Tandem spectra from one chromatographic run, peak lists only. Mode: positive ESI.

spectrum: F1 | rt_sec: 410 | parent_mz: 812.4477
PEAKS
439.3563 <100>
361.0359 <47>
810.4341 <45>
812.4420 <45>
203.1804 <39>
440.3631 <33>
205.1959 <30>
247.1712 <27>
189.1629 <23>
201.1624 <23>
177.1621 <19>
149.1350 <16>
261.1833 <15>
206.1991 <14>
249.1814 <13>
339.0595 <12>
137.1310 <11>
810.0090 <11>

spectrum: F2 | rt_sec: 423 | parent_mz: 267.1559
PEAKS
267.1556 <100>
145.1109 <15>
125.0968 <11>
193.9612 <10>
214.9568 <9>
95.0874 <8>
123.0765 <8>
138.9846 <8>
187.9331 <8>
215.9940 <8>
123.1153 <7>
213.9570 <7>
221.9614 <7>
177.9284 <6>
206.9335 <6>
209.1128 <6>
172.9136 <6>
85.0994 <4>

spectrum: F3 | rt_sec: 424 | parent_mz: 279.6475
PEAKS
184.0719 <100>
240.1003 <51>
124.9996 <25>
216.9728 <25>
104.1078 <15>
136.9335 <15>
154.9395 <14>
86.0961 <13>
165.0917 <12>
190.8111 <12>
131.0018 <11>
246.9443 <10>
167.0513 <10>
248.8127 <10>
249.1193 <9>
137.0254 <9>
149.0299 <8>
150.1083 <8>

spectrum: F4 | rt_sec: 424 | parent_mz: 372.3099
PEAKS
372.3133 <100>
85.0286 <64>
355.2674 <19>
268.2580 <17>
370.2721 <14>
238.1867 <13>
313.2376 <11>
370.3447 <11>
262.1385 <11>
114.0917 <10>
300.0710 <10>
110.1022 <10>
145.0941 <10>
228.1503 <10>
268.2328 <10>
203.0202 <9>
279.2211 <9>
177.0537 <9>

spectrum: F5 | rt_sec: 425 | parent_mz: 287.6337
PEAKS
240.1004 <100>
256.0123 <54>
184.0761 <53>
174.0312 <46>
214.9399 <40>
95.0864 <34>
270.9639 <33>
274.0071 <32>
256.2644 <31>
252.9508 <27>
104.1051 <25>
257.1164 <25>
278.2228 <25>
222.9790 <24>
279.1371 <23>
157.0147 <22>
116.0712 <22>
199.1010 <22>

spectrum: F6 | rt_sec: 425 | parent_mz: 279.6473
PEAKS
240.0991 <100>
184.0723 <38>
202.0924 <25>
162.9502 <24>
136.9298 <20>
241.1173 <18>
86.0933 <15>
205.0158 <15>
112.9897 <14>
260.1995 <14>
105.1141 <14>
222.0829 <13>
137.0654 <13>
208.2661 <13>
210.9702 <12>
242.1392 <11>
246.9865 <11>
81.0711 <11>

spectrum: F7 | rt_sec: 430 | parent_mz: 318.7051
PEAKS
307.1971 <100>
307.7057 <51>
316.2011 <36>
131.0838 <28>
242.1597 <26>
230.1497 <24>
299.1776 <24>
129.0667 <23>
295.6897 <23>
175.1502 <22>
240.1355 <20>
159.1148 <19>
293.1409 <18>
157.0982 <18>
197.1322 <18>
201.1269 <18>
237.1472 <17>
296.6856 <17>

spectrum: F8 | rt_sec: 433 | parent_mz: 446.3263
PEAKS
446.3294 <100>
85.0278 <11>
145.1051 <10>
253.1879 <7>
189.1629 <7>
105.0727 <5>
119.0876 <5>
308.3088 <5>
367.3565 <5>
104.1085 <5>
181.0946 <5>
173.0983 <5>
378.6988 <5>
93.0687 <5>
217.0770 <5>
177.0785 <5>
103.0376 <4>
116.0718 <4>

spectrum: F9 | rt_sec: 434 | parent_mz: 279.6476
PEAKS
104.1085 <100>
184.0724 <91>
180.9557 <81>
172.9514 <68>
216.9763 <61>
136.9280 <60>
198.9683 <55>
112.9905 <54>
210.9648 <41>
109.0999 <38>
159.9118 <37>
185.0708 <37>
258.0400 <37>
86.0946 <35>
92.0432 <35>
222.7432 <34>
125.0026 <31>
131.0000 <30>

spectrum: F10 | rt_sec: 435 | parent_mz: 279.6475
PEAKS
184.0721 <100>
104.1045 <38>
118.9214 <36>
215.1652 <24>
172.9501 <23>
198.9629 <23>
124.0437 <21>
105.0730 <18>
224.0960 <18>
241.1119 <18>
149.0120 <17>
157.1022 <17>
112.9848 <16>
191.0524 <16>
88.0363 <15>
190.9373 <15>
141.1271 <14>
131.0061 <14>

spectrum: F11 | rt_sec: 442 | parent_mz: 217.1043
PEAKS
217.1053 <100>
158.0627 <14>
155.0920 <9>
104.0314 <9>
194.0895 <8>
133.9294 <7>
149.0081 <5>
163.0759 <5>
144.0779 <5>

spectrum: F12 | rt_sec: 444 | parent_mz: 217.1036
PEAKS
217.1060 <100>
158.0749 <12>
196.0736 <11>
169.9865 <6>
208.0693 <6>
149.0123 <5>

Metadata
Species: Mus musculus
Acquired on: maXis
Dataset: CalTech murine model autism study
Keywords: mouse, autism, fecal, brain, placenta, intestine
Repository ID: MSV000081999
